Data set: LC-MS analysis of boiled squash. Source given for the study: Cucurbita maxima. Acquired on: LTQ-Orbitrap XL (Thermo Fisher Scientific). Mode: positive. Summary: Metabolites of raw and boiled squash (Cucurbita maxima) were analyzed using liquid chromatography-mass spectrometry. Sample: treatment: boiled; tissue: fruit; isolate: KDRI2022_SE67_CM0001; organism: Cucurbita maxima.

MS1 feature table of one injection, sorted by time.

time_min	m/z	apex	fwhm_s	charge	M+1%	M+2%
38.34	615.404	1.0e5	16	1	50	-
38.39	1068.592	7.4e4	118	-	-	-
38.42	696.417	1.0e5	11	1	37	-
38.44	701.372	7.7e4	10	1	46	-
38.47	679.390	6.7e4	11	1	38	-
38.50	1264.714	9.7e4	93	-	-	-
38.55	235.184	3.4e5	27	1	9	-
38.55	376.046	8.3e4	22	-	-	-
38.55	376.027	6.2e4	70	-	-	-
38.58	518.324	5.2e5	13	1	32	4
38.71	235.175	2.7e5	51	-	-	-
38.71	235.191	1.1e5	25	1	14	-
38.81	327.008	2.1e5	22	1	12	103
38.81	1068.342	7.0e4	115	-	-	-
38.84	235.176	2.4e5	21	-	-	-
38.84	331.002	6.7e4	16	-	-	-
38.92	235.186	2.2e5	36	-	-	-
38.94	378.042	1.2e5	13	-	-	-
39.02	479.337	7.8e4	11	1	31	-
39.10	146.980	3.4e5	82	-	-	-
39.18	701.372	1.3e5	11	1	34	-
39.18	679.390	9.5e4	11	1	37	-
39.21	696.417	1.6e5	11	1	38	8
39.21	376.047	7.4e4	13	-	-	-
39.23	599.409	8.5e4	21	1	40	-
39.26	540.306	9.2e4	11	1	29	-
39.39	534.936	9.9e4	33	-	-	-
39.42	376.027	6.0e4	27	-	-	-
39.44	297.112	8.9e4	16	1	18	-
39.47	235.169	8.5e4	24	-	-	-
39.50	1068.843	7.0e4	49	-	-	-
39.58	235.174	2.6e5	16	-	-	-
39.58	535.271	1.0e5	8	1	13	-
39.58	235.162	6.7e4	9	-	-	-
39.63	235.184	4.2e5	8	-	-	-
39.63	376.045	1.0e5	14	1	13	-
39.63	315.253	6.6e4	9	-	-	-
39.65	145.050	2.3e5	555	-	-	-
39.65	275.200	7.1e4	11	-	-	-
39.65	209.190	6.8e4	22	-	-	-
39.68	235.168	8.6e4	14	-	-	-
39.73	235.192	8.9e4	13	-	-	-
39.81	235.191	1.0e5	43	-	-	-
39.81	378.048	7.0e4	36	-	-	-
39.94	235.175	2.5e5	31	-	-	-
39.97	235.185	3.4e5	57	1	14	-
39.97	376.048	8.8e4	35	-	-	-
39.97	376.028	6.2e4	54	-	-	-
40.05	195.088	5.5e5	250	-	-	-
40.05	1102.820	4.1e5	13	1	18	-
40.05	1103.322	2.4e5	13	1	4	-
40.05	1469.423	1.6e5	11	3	233	-
40.05	315.253	1.4e5	11	1	16	-
40.05	1102.319	1.2e5	14	-	-	-
40.05	297.242	8.8e4	9	1	18	-
40.07	1102.570	2.8e5	13	2	121	-
40.13	235.169	9.8e4	44	1	15	-
40.15	235.175	2.3e5	28	-	-	-
40.15	235.177	2.3e5	9	-	-	-
40.15	376.030	6.7e4	24	-	-	-
40.21	235.172	8.0e4	16	1	12	-
40.26	288.253	5.2e5	13	1	15	-
40.36	500.275	1.4e5	13	1	23	-
40.39	171.149	4.1e5	643	-	-	-
40.39	343.266	1.5e5	47	-	-	-
40.41	738.507	7.0e4	232	-	-	-
40.55	378.045	1.2e5	17	-	-	-
40.55	534.936	1.1e5	25	-	-	-
40.62	235.192	9.5e4	33	-	-	-
40.73	551.853	1.4e5	107	1	6	-
40.78	235.174	2.5e5	22	-	-	-
40.78	532.348	1.6e5	11	1	24	-
40.78	497.311	1.5e5	11	1	25	-
40.78	537.303	1.4e5	11	1	32	-
40.78	353.269	1.0e5	11	1	26	-
40.81	235.185	2.4e5	20	-	-	-
40.81	376.048	6.0e4	20	-	-	-
40.83	235.175	2.2e5	39	-	-	-
40.86	194.118	2.9e5	13	1	9	-
40.96	332.331	6.5e4	9	-	-	-
40.96	672.416	6.1e4	9	1	24	-
41.07	541.949	6.6e4	33	-	-	-
41.17	235.170	1.0e5	8	-	-	-
41.23	235.185	2.9e5	33	-	-	-
41.23	235.187	2.2e5	20	-	-	-
41.33	354.261	2.9e5	12	1	19	-
41.33	332.279	1.9e5	11	1	19	-
41.33	377.337	7.0e4	11	1	24	-
41.36	664.491	1.8e5	231	-	-	-
41.38	288.253	1.9e5	12	1	15	-
41.38	310.235	1.7e5	11	1	18	-
41.41	537.303	2.1e5	11	1	23	-
41.41	532.348	1.9e5	9	1	21	-
41.41	779.542	1.8e5	176	1	19	-
41.41	353.269	1.6e5	11	1	18	-
41.43	398.287	1.7e5	11	1	19	-
41.43	235.169	1.1e5	47	-	-	-
41.43	421.363	6.0e4	11	1	30	-
41.46	376.305	9.7e4	11	1	24	-
41.49	235.174	2.2e5	30	-	-	-
41.51	235.176	2.6e5	22	-	-	-
41.51	376.029	7.2e4	31	-	-	-
41.51	244.227	7.0e4	11	-	-	-
41.64	235.176	3.4e5	19	-	-	-
41.64	358.368	7.2e4	11	1	25	-
41.67	599.409	1.8e5	19	1	42	9
41.72	376.047	8.4e4	38	-	-	-
41.72	665.495	7.7e4	214	-	-	-
41.80	235.194	7.3e4	12	-	-	-
41.83	146.980	3.8e5	122	-	-	-
41.93	778.538	3.6e5	183	-	-	-
41.93	235.191	9.6e4	55	-	-	-
41.98	498.319	1.2e5	13	1	24	-
42.01	376.030	7.1e4	22	-	-	-
42.09	235.185	3.0e5	56	1	10	-
42.09	376.047	7.3e4	37	-	-	-
42.24	381.243	7.4e4	286	-	-	-
42.27	213.148	5.2e5	12	1	14	-
42.27	181.122	6.0e4	11	-	-	-
42.29	341.251	1.0e5	346	1	24	-
42.32	542.322	1.7e5	14	1	35	-
42.42	235.162	7.0e4	16	-	-	-
42.42	376.029	6.4e4	8	-	-	-
42.45	476.275	2.1e5	13	1	21	-
42.45	907.579	8.5e4	9	1	39	-
42.45	1037.058	8.0e4	14	2	119	-
42.55	376.049	7.3e4	36	-	-	-
42.63	804.552	7.2e4	321	-	-	-
42.68	535.604	7.0e4	8	-	-	-
42.68	376.029	6.8e4	20	-	-	-
42.73	174.128	2.1e5	2157	-	-	-
42.76	541.949	7.7e4	132	-	-	-
42.76	1227.173	6.0e4	60	-	-	-
42.78	467.277	6.7e4	31	-	-	-
42.84	235.175	2.8e5	48	-	-	-
42.86	480.308	3.3e5	11	1	23	-
42.89	507.269	6.8e4	29	-	-	-
42.97	485.287	1.4e5	31	1	24	-
42.99	235.189	1.2e5	101	-	-	-
42.99	204.087	1.1e5	848	-	-	-
43.07	235.185	3.3e5	87	-	-	-
43.25	235.175	3.5e5	29	-	-	-
43.38	146.980	4.0e5	96	-	-	-
43.38	539.319	1.8e5	11	1	27	-
43.38	499.326	1.6e5	11	1	24	-
43.38	534.364	1.4e5	11	1	30	-
43.38	235.169	1.1e5	23	1	16	-
43.38	235.192	1.0e5	16	1	16	-
43.38	355.284	1.0e5	11	1	22	-
43.51	235.176	2.9e5	16	-	-	-
43.56	535.270	8.1e4	54	-	-	-
43.59	638.439	8.4e4	29	-	-	-
43.61	235.185	3.7e5	53	-	-	-
43.61	376.027	9.6e4	68	-	-	-
43.61	376.046	9.5e4	33	-	-	-
43.66	235.170	1.1e5	16	-	-	-
43.69	853.141	7.1e4	46	-	-	-
43.79	360.362	1.1e5	9	1	19	-
43.79	758.528	6.0e4	43	1	29	-
43.92	335.258	1.5e5	57	1	22	-
43.92	757.525	1.3e5	63	-	-	-
43.92	962.580	6.6e4	67	-	-	-
43.92	596.475	6.2e4	84	-	-	-
43.95	1278.707	1.4e5	63	2	139	-
43.95	1280.211	9.3e4	59	1	23	-
43.95	938.592	7.3e4	56	-	-	-
43.97	775.536	4.0e5	56	1	52	14
43.97	975.545	8.9e4	59	-	-	-
44.00	539.319	1.8e5	12	1	30	-
44.00	534.364	1.6e5	12	1	29	-
44.00	496.257	1.1e5	60	2	52	-
44.00	488.271	1.1e5	57	2	52	-
44.00	355.284	9.4e4	11	1	24	-
44.00	654.509	7.4e4	57	1	50	-
44.13	200.201	4.3e5	6	-	-	-
44.13	961.577	3.2e5	68	-	-	-
44.13	595.472	1.7e5	79	-	-	-
44.13	1279.709	1.6e5	62	-	-	-
44.13	937.589	1.3e5	57	-	-	-
44.13	758.560	1.2e5	319	-	-	-
44.13	534.936	9.6e4	12	-	-	-
44.13	499.755	6.6e4	56	-	-	-
44.15	235.185	3.6e5	32	-	-	-
44.15	376.048	9.8e4	32	-	-	-
44.31	757.557	5.4e5	356	-	-	-
44.33	279.232	7.7e4	12	-	-	-
44.36	496.340	3.4e5	19	1	24	-
44.49	524.371	6.0e4	29	1	31	-
44.51	235.185	3.8e5	26	1	15	-
44.51	376.046	1.0e5	26	1	15	-
44.51	235.169	9.9e4	20	-	-	-
44.51	376.027	9.3e4	25	-	-	-
44.51	535.271	9.1e4	54	-	-	-
44.62	541.615	2.6e5	811	-	-	-
44.62	775.568	8.0e4	88	-	-	-
44.69	195.088	4.0e5	228	-	-	-
44.69	235.175	3.1e5	31	-	-	-
44.69	235.188	1.9e5	12	1	15	-
44.69	235.169	1.4e5	25	-	-	-
44.69	235.191	1.2e5	53	-	-	-
